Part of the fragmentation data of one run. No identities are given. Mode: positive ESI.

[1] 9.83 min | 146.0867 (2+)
S above 50% of base peak: 60.0817 87.0448

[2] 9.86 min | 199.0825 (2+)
S above 50% of base peak: 110.0717 156.0770
M 10-50%: 83.0610 182.0562 199.0837
W below 10%: 56.0503 81.0456 82.0532 93.0454 95.0610 136.0508 140.0708

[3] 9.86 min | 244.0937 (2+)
S above 50% of base peak: 84.0451 209.0558 227.0665
M 10-50%: 70.0659 139.0503 147.0763 226.0843
W below 10%: 56.0504 84.0814 97.0403 167.0454 181.0608 198.1234 226.1199 227.1046

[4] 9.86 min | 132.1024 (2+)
S above 50% of base peak: 86.0971
M 10-50%: 72.0452
W below 10%: 69.0706 77.7493 77.8347 77.9391 84.9741 85.0005 85.0293 132.1020

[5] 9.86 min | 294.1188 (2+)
S above 50% of base peak: 294.1182
M 10-50%: 60.0453 252.1080 276.1079
W below 10%: 68.0502 69.0344 70.0660 79.0549 80.0503 81.0342 83.0498 84.0452 84.0813 85.0291 98.0605 99.0448 107.0495 109.0289 110.0606 111.0444 130.0500 135.0444 142.0499 148.0609 152.0707 153.0546 170.0813 181.0495 188.0917 198.0762 199.0607 222.0765 230.1024 234.0975 248.1124 258.0981

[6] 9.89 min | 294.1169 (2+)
S above 50% of base peak: 294.1184
M 10-50%: 60.0453 252.1076 276.1081
W below 10%: 68.0502 69.0344 70.0658 79.0550 80.0503 81.0343 82.0660 83.0500 84.0450 84.0815 85.0290 98.0607 99.0449 107.0502 109.0287 110.0606 111.0446 130.0500 148.0606 152.0710 153.0547 170.0813 172.0611 181.0495 188.0924 198.0763 199.0611 222.0772 230.1026 234.0983 248.1131 258.0974

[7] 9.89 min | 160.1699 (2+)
S above 50% of base peak: 55.0551 60.0817 101.0603
M 10-50%: 59.0500 83.0499
W below 10%: 58.0664

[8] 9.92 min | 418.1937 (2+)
S above 50% of base peak: 143.0704
M 10-50%: 85.0290 97.0289 203.0916 221.1019 383.1550
W below 10%: 59.0501 69.0340 81.0342 84.0815 127.0394 185.0807

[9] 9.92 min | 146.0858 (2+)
S above 50% of base peak: 60.0816 87.0447

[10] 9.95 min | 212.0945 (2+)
S above 50% of base peak: 212.0953
W below 10%: 58.0660 59.0501 70.0659 72.0816 88.0766 90.0920 123.0113 168.0687 195.0769

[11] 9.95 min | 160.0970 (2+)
S above 50% of base peak: 55.0551 60.0817 101.0603
M 10-50%: 59.0500 83.0499

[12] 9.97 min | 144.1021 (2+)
S above 50% of base peak: 144.1021
M 10-50%: 58.0660 59.0738

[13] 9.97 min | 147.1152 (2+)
S above 50% of base peak: 60.0817 87.0447 88.0481
M 10-50%: 61.0850

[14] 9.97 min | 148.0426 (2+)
S above 50% of base peak: 60.0817 74.0067 89.0488 148.0428
M 10-50%: 61.0850 84.0814 85.0655 87.0446 88.0481 102.0919 120.0117
W below 10%: 62.0883 67.0551 88.0221 102.0014 130.0866

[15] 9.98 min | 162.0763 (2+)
S above 50% of base peak: 60.0817 85.0291 103.0396
M 10-50%: 57.0344 98.0609 102.0555 102.0919 116.0711
W below 10%: 55.0551 56.0504 58.0660 59.0740 103.0648 144.0659

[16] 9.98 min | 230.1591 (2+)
S above 50% of base peak: 230.1582
M 10-50%: 70.0660
W below 10%: 58.0661 59.0694 60.0816 71.0693 96.0815 97.0848 98.0244 114.0553 142.0862 143.0901 155.0457 195.0402 213.0509

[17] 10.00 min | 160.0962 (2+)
S above 50% of base peak: 55.0551 60.0817 101.0602
M 10-50%: 59.0501 83.0499
W below 10%: 58.0661

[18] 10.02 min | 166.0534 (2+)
S above 50% of base peak: 74.0245
M 10-50%: 56.0504 75.0271 102.0556 149.0270 166.0534
W below 10%: 120.0809

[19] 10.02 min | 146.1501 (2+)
S above 50% of base peak: 60.0817 87.0448

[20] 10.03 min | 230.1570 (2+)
S above 50% of base peak: 230.1583
M 10-50%: 70.0660
W below 10%: 58.0661 59.0693 60.0817 71.0693 71.7894 78.1659 78.2256 96.0815 97.0402 97.0849 98.0242 114.0551 115.0952 121.7790 125.0343 132.0774 142.0862 143.0905 155.0452 195.0401 213.0509

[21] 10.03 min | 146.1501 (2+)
S above 50% of base peak: 87.0448
M 10-50%: 60.0817

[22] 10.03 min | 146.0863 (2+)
S above 50% of base peak: 60.0817 87.0448

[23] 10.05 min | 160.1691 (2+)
S above 50% of base peak: 55.0552 60.0817 101.0603
M 10-50%: 59.0500 83.0498
W below 10%: 58.0662

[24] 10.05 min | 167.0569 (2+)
S above 50% of base peak: 74.0245 75.0276
M 10-50%: 56.0504 57.0537 76.0306 103.0589 150.0301 167.0569
W below 10%: 78.1318 78.1559 96.2222 102.0553 107.8758 121.0845 121.7839 131.9156

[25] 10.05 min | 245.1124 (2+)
S above 50% of base peak: 116.0710 227.1028
M 10-50%: 70.0660 84.0451
W below 10%: 56.0504 102.0556 181.0977 199.1078 209.0923 245.1149

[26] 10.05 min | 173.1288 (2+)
S above 50% of base peak: 116.0711 173.1287
M 10-50%: 70.0660 84.0815 112.1125
W below 10%: 58.0660 74.0244 127.0868 128.1073 156.1021

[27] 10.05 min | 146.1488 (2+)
S above 50% of base peak: 60.0817 87.0448

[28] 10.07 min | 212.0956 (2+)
S above 50% of base peak: 212.0952
W below 10%: 58.0660 59.0500 72.0815 88.0763 90.0920 123.0113 168.0689 195.0764

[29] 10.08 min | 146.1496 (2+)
S above 50% of base peak: 60.0817 87.0448

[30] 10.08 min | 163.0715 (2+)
S above 50% of base peak: 60.0453
M 10-50%: 163.0714
W below 10%: 60.0815 69.0342 85.0291 86.0326 99.0447 100.0221 103.0395 104.0429 145.0604 146.0268

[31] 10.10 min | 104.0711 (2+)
S above 50% of base peak: 58.0660
W below 10%: 104.0711

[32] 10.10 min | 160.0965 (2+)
S above 50% of base peak: 55.0551 60.0817 101.0603
M 10-50%: 59.0501 83.0498
W below 10%: 58.0664

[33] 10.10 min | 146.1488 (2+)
S above 50% of base peak: 60.0816 87.0447

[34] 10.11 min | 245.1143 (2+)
S above 50% of base peak: 116.0710 227.1029
M 10-50%: 70.0659 84.0451 209.0922
W below 10%: 56.0505 102.0557 153.0658 181.0972 199.1077 245.1154

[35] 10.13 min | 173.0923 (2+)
S above 50% of base peak: 70.0660 116.0710
M 10-50%: 84.0815 112.1124 156.1020 173.0925
W below 10%: 58.0660 74.0244 84.0449 86.0971 111.0555 114.0551 127.0868 128.1072

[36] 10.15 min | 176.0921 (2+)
S above 50% of base peak: 176.0919
M 10-50%: 70.0659 113.0795 158.0814
W below 10%: 56.0502 58.9363 60.0816 67.0551 68.0501 69.0344 71.0499 71.0692 74.7740 81.5671 84.0815 85.0849 89.2673 94.0658 95.0496 96.0452 97.0291 98.0607 107.8816 112.0400 112.0760 114.0554 116.0711 117.0746 122.0603 123.0445 129.1044 130.0866 130.1059 130.1230 140.0708 141.0545

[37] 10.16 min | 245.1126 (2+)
S above 50% of base peak: 116.0711 227.1029
M 10-50%: 70.0660 84.0452
W below 10%: 56.0503 102.0557 181.0977 209.0920 245.1149

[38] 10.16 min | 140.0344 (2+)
S above 50% of base peak: 112.0398 140.0343
W below 10%: 94.0295 122.0240

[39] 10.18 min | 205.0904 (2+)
S above 50% of base peak: 205.0904
M 10-50%: 159.0850
W below 10%: 56.0505 57.0345 57.0537 70.0660 71.0692 77.9450 78.4874 78.5212 78.5808 78.5887 82.0323 82.0658 84.0451 84.0812 85.0294 85.0486 85.8548 85.8835 86.0324 86.0604 96.2289 102.0556 103.0397 103.0589 103.7962 103.8697 104.0430 114.0555 115.0590 130.0498 131.0536 139.0579 158.0817 188.0714

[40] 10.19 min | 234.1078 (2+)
S above 50% of base peak: 60.0453 84.0451 147.0766 217.0822 234.1077
M 10-50%: 56.0506 74.0608 105.0664 130.0500 133.0608 170.0453 181.0614 199.0717 216.0984 216.1230
W below 10%: 70.0299 71.5177 74.0244 77.7761 77.8430 77.8700 77.9329 77.9676 85.0002 87.0561 96.2226 101.0717 131.5686 144.9931 171.0775 188.1109 189.0876 198.0759 200.0565 216.0856 217.1049

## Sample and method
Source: Homo sapiens
MS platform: Thermo Q Exactive HF hybrid Orbitrap
Study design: Global polar stool metabolomics in children at high risk of peanut allergy, comparing those who developed peanut allergy with those who stayed tolerant. Stool was sampled in infancy and again in mid-childhood from the same children.
Preparation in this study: Stool polar metabolite extraction at 10 mg/mL; HILIC (SeQuant ZIC-pHILIC) LC-MS/MS on Thermo Q Exactive HF with data-dependent acquisition.
Time: infancy
Material: feces
Clinical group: peanut allergic
Sample: allergic infant: Allergic infant
Title: Stool global metabolite levels in peanut allergy (Part 2)
Repository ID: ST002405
